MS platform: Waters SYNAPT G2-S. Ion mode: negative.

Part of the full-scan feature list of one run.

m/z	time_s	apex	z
808.544	779	3.0e2	-
691.498	779	2.8e2	-
744.545	780	8.8e2	1
872.453	780	5.4e2	-
508.340	780	3.0e2	-
818.530	781	5.4e2	-
732.518	781	3.9e2	-
880.569	781	3.2e2	-
831.500	781	3.1e2	-
884.522	781	3.0e2	-
383.352	782	1.6e3	1
365.342	782	1.0e3	-
898.579	782	1.0e3	-
795.563	782	4.6e2	-
848.434	782	3.1e2	-
832.562	782	3.0e2	-
841.481	782	2.8e2	-
794.572	783	7.0e2	-
873.455	783	4.0e2	-
480.302	783	3.3e2	-
663.452	784	3.2e2	-
339.327	786	1.5e3	-
743.542	786	1.4e3	-
729.505	786	3.1e2	-
731.530	786	3.0e2	-
753.517	788	3.7e2	-
818.575	789	3.9e2	-
839.437	789	3.9e2	-
813.539	790	4.5e2	-
693.477	791	3.0e2	-
872.459	792	5.9e2	-
875.469	792	3.4e2	-
816.559	792	3.2e2	-
868.458	792	3.2e2	-
893.465	793	3.3e2	-
778.565	794	3.8e2	-
761.559	795	5.0e2	-
788.514	795	3.9e2	-
149.994	799	6.5e2	-
407.295	800	2.8e3	1
135.971	800	2.6e3	-
248.974	800	3.4e2	-
97.934	802	1.7e3	-
139.930	802	1.4e3	-
143.923	802	9.2e2	-
731.521	803	2.2e3	-
717.599	803	2.0e3	-
690.605	803	1.1e3	-
723.488	803	1.1e3	-
735.513	803	9.1e2	-
794.569	803	9.1e2	-
791.486	803	8.7e2	-
473.280	803	7.5e2	-
749.529	804	2.8e3	-
814.475	804	2.6e3	1
477.304	804	2.6e3	-
870.527	804	2.2e3	1
863.559	804	2.2e3	1
479.319	804	2.1e3	-
752.523	804	2.0e3	-
761.532	804	2.0e3	-
932.475	804	1.9e3	-
395.248	804	1.9e3	-
723.499	804	1.9e3	-
821.532	804	1.9e3	1
467.318	804	1.8e3	-
769.500	804	1.8e3	1
876.471	804	1.7e3	-
714.507	804	1.7e3	1
801.561	804	1.7e3	-
816.450	804	1.6e3	-
701.509	804	1.6e3	-
851.473	804	1.5e3	-
699.496	804	1.5e3	-
721.501	804	1.5e3	-
760.516	804	1.5e3	-
771.515	804	1.5e3	-
832.548	804	1.5e3	1
831.446	804	1.5e3	-
815.434	804	1.4e3	-
707.486	804	1.4e3	1
893.574	804	1.4e3	-
736.522	804	1.4e3	1
789.532	804	1.4e3	-
818.563	804	1.4e3	-
463.289	804	1.3e3	-
100.934	804	1.3e3	-
831.497	804	1.3e3	-
721.477	804	1.2e3	-
817.556	804	1.2e3	-
848.536	804	1.2e3	-
733.502	804	1.2e3	-
705.508	804	1.2e3	-
719.525	804	1.2e3	-
795.517	804	1.1e3	-
693.471	804	1.1e3	-
774.549	804	1.1e3	-
319.231	804	1.1e3	-
847.523	804	9.8e2	1
899.567	804	9.7e2	1
690.509	804	9.3e2	-
850.473	804	8.8e2	-
907.529	804	8.3e2	-
830.495	804	8.0e2	-
823.550	804	6.6e2	-
423.287	804	5.8e2	-
822.520	804	5.6e2	-
868.564	804	4.7e2	-
135.895	805	2.6e3	-
576.203	805	2.3e3	-
628.233	805	1.9e3	-
114.934	805	1.5e3	-
598.190	805	1.3e3	-
977.428	805	1.2e3	-
118.927	805	1.1e3	-
807.411	805	1.1e3	-
864.465	805	9.1e2	-
277.184	805	8.2e2	-
931.515	805	8.0e2	-
968.545	805	5.2e2	-
894.495	805	3.9e2	-
733.543	805	3.8e2	-
640.197	806	1.7e3	1
483.273	806	1.4e3	-
774.527	806	1.3e3	-
716.588	806	1.1e3	-
619.288	806	7.9e2	-
553.314	806	6.3e2	-
795.566	806	6.2e2	-
194.906	807	2.5e3	-
913.579	807	2.4e3	1
854.589	807	1.8e3	1
794.530	807	1.7e3	1
588.330	807	1.6e3	-
874.559	807	1.5e3	1
824.548	807	1.5e3	1
715.573	807	1.4e3	-
782.518	807	1.2e3	1
849.550	807	1.2e3	1
800.544	807	1.1e3	1
281.248	807	1.0e3	-
327.233	807	1.0e3	-
871.542	807	1.0e3	-
894.576	807	9.6e2	-
810.555	807	8.6e2	-
942.477	807	8.2e2	1
753.526	807	8.2e2	-
660.256	807	8.2e2	-
558.237	807	8.0e2	-
450.262	807	7.9e2	-
504.308	807	6.3e2	-
901.544	807	5.9e2	1
329.248	807	5.4e2	-
540.329	807	5.4e2	-
896.547	807	5.3e2	-
911.568	807	5.1e2	-
718.536	807	4.6e2	-
925.504	808	2.3e3	1
775.596	808	2.2e3	-
770.567	808	1.9e3	1
769.555	808	1.5e3	-
480.309	808	1.4e3	-
765.575	808	1.3e3	1
951.522	808	1.2e3	-
612.329	808	1.1e3	-
856.602	808	1.1e3	1
852.573	808	1.0e3	1
564.330	808	9.9e2	-
594.280	808	9.9e2	-
878.585	808	9.8e2	1
452.278	808	8.8e2	-
279.233	808	7.9e2	-
192.082	808	7.9e2	-
705.551	808	6.9e2	-
255.233	808	6.8e2	-
544.268	808	6.6e2	-
665.306	808	6.6e2	-
953.533	808	6.5e2	-
552.311	808	6.4e2	-
566.345	808	6.2e2	-
717.522	808	6.1e2	-
624.424	808	5.7e2	-
199.090	808	5.0e2	-
793.558	808	4.7e2	-
385.172	808	4.3e2	-
582.236	808	3.6e2	-
371.156	808	2.9e2	-
870.541	810	2.8e3	1
592.265	810	2.1e3	1
546.281	810	1.6e3	1
760.557	810	1.5e3	-
830.669	810	8.4e2	-
859.691	810	8.2e2	-
955.548	810	6.2e2	1
680.619	810	5.9e2	1
596.296	810	4.9e2	-
663.290	810	4.5e2	-
544.262	810	4.2e2	-
747.573	810	4.2e2	-
897.475	810	3.2e2	-
870.548	811	2.5e3	1
828.479	811	1.5e3	1
872.562	811	1.4e3	1
636.254	811	1.2e3	1
704.238	811	8.1e2	-
938.534	811	7.3e2	1
896.567	811	5.0e2	-
929.533	811	4.6e2	-
410.234	811	4.4e2	-
690.606	811	4.1e2	-
789.628	811	3.3e2	-
342.872	812	1.5e3	-
994.499	812	6.6e2	1
927.515	812	6.5e2	-
772.226	812	5.9e2	-
728.241	812	5.5e2	-
1006.522	812	5.2e2	1
1062.486	812	5.1e2	-
614.267	812	4.1e2	-
1061.473	812	3.4e2	-
274.885	813	2.4e3	1
206.898	813	1.5e3	1
102.957	813	5.4e2	-
814.502	813	3.4e2	-
185.075	814	5.1e2	-
150.916	814	5.0e2	-
393.139	814	3.6e2	-
296.617	815	1.1e3	2
407.152	815	3.8e2	-
297.617	815	3.3e2	-
240.929	815	3.3e2	-
292.987	816	3.5e2	-
786.531	817	3.9e2	-
304.915	817	2.9e2	-
398.867	818	4.6e2	-
89.025	818	2.8e2	-
478.847	819	1.1e3	-
410.860	819	8.3e2	-
442.892	819	4.5e2	-
534.843	819	3.9e2	-
887.765	819	3.3e2	-
614.821	820	6.9e2	-
157.012	820	6.5e2	-
306.919	820	6.3e2	-
682.811	820	5.6e2	-
954.753	820	3.3e2	-
546.834	822	8.3e2	-
426.923	822	8.1e2	-
592.874	822	7.4e2	-
238.932	822	7.4e2	-
718.852	822	7.2e2	-
818.786	822	6.8e2	-
1068.786	822	6.5e2	1
578.869	822	6.5e2	-
524.886	822	6.5e2	-
394.891	822	6.4e2	-
933.803	822	6.3e2	-
728.847	822	6.1e2	-
326.902	822	5.9e2	-
870.806	822	5.9e2	-
660.862	822	5.7e2	-
190.929	822	5.4e2	-
456.900	822	5.3e2	-
1022.746	822	4.5e2	-
1084.763	822	4.4e2	-
931.801	822	4.3e2	-
181.976	822	3.7e2	-
948.780	822	3.6e2	-
983.766	822	3.6e2	-
428.962	822	3.3e2	-
909.787	822	3.0e2	-
1064.804	823	2.8e3	-
962.825	823	1.9e3	-
894.839	823	1.8e3	-
1038.800	823	1.8e3	-
936.820	823	1.7e3	-
970.811	823	1.7e3	-
1132.795	823	1.7e3	-
868.831	823	1.6e3	-
1148.768	823	1.5e3	-
826.848	823	1.5e3	-
834.839	823	1.3e3	-
800.846	823	1.2e3	-
1072.790	823	1.1e3	-
1106.785	823	1.1e3	-
650.869	823	1.1e3	-
930.822	823	9.4e2	-
864.821	823	8.2e2	1
494.912	823	7.8e2	-
1046.786	823	7.1e2	-
766.852	823	7.1e2	-
1028.774	823	7.0e2	-
904.813	823	6.7e2	-
1016.772	823	6.5e2	1
886.772	823	6.5e2	-
946.796	823	6.3e2	-
967.804	823	5.7e2	-
510.881	823	5.7e2	-
374.906	823	5.6e2	-
1000.799	823	5.6e2	-
734.826	823	5.5e2	-
646.856	823	5.5e2	-
1084.746	823	5.1e2	-
994.775	823	5.1e2	-
854.829	823	5.1e2	1
796.836	823	5.1e2	-
880.797	823	4.9e2	-
990.800	823	4.9e2	1
782.826	823	4.9e2	-
941.799	823	4.7e2	-
850.811	823	4.4e2	-
889.816	823	3.9e2	-
912.797	823	3.9e2	-
562.898	823	3.8e2	-
1090.735	823	3.6e2	-
1011.767	823	3.6e2	-
902.747	823	3.5e2	-
714.840	823	3.0e2	-
1003.782	823	3.0e2	-
920.795	823	2.9e2	-
468.897	824	2.9e3	-
1080.781	824	2.4e3	-
400.909	824	2.1e3	-
902.824	824	1.9e3	-
582.880	824	1.6e3	-
978.798	824	1.2e3	-
878.814	824	1.1e3	-
938.807	824	1.1e3	-
842.824	824	1.0e3	-
824.806	824	9.2e2	-
910.814	824	8.5e2	-
786.841	824	8.2e2	-
756.820	824	8.1e2	-
954.770	824	6.5e2	-
918.798	824	5.9e2	-
290.948	824	5.7e2	-
1142.745	824	5.5e2	-
812.802	824	4.9e2	-
986.791	824	4.8e2	-
980.786	824	4.8e2	-
932.814	824	4.5e2	-
952.793	824	4.4e2	-
258.915	824	4.4e2	-
698.873	824	4.2e2	-
1096.761	824	3.9e2	-
857.838	824	3.8e2	-
899.818	824	3.7e2	-
926.795	824	3.7e2	-
836.820	824	3.6e2	-
358.936	824	3.3e2	-
630.882	824	3.0e2	-
446.905	825	2.0e3	-
332.922	825	1.3e3	-
688.832	825	7.8e2	-
620.847	825	6.7e2	-
552.858	825	6.6e2	-
666.839	825	5.9e2	-
462.879	825	5.3e2	-
264.935	825	4.9e2	-
222.961	825	3.8e2	-
243.948	825	3.7e2	-
802.816	825	3.6e2	-
514.893	826	1.7e3	-
598.853	826	6.4e2	-
718.859	826	5.0e2	-
530.865	826	4.1e2	-
875.798	826	3.3e2	-
360.973	826	3.2e2	-
802.564	827	4.8e2	-
298.944	827	3.7e2	-
942.760	827	2.8e2	-
722.831	828	4.0e2	-
352.919	828	2.9e2	-
268.868	829	5.1e2	-
586.859	830	6.0e2	-
670.820	830	3.2e2	-
336.855	830	2.9e2	-
292.926	831	6.0e2	-
195.913	831	3.0e2	-
200.881	832	4.4e2	-
654.842	832	3.7e2	-
314.908	832	3.6e2	-
284.933	834	4.0e2	-
450.883	835	1.2e3	-
518.871	835	9.5e2	-
382.896	835	5.9e2	-
360.913	835	5.0e2	-
289.886	835	5.0e2	-
178.934	835	4.2e2	-
154.947	835	3.4e2	-
298.941	835	2.9e2	-
576.863	836	5.6e2	-
208.961	836	5.3e2	-
400.868	836	4.6e2	-
239.903	836	3.9e2	-
644.850	836	3.4e2	-
224.939	837	9.5e2	-
580.841	837	5.1e2	-
164.927	837	4.4e2	-
648.826	837	3.8e2	-
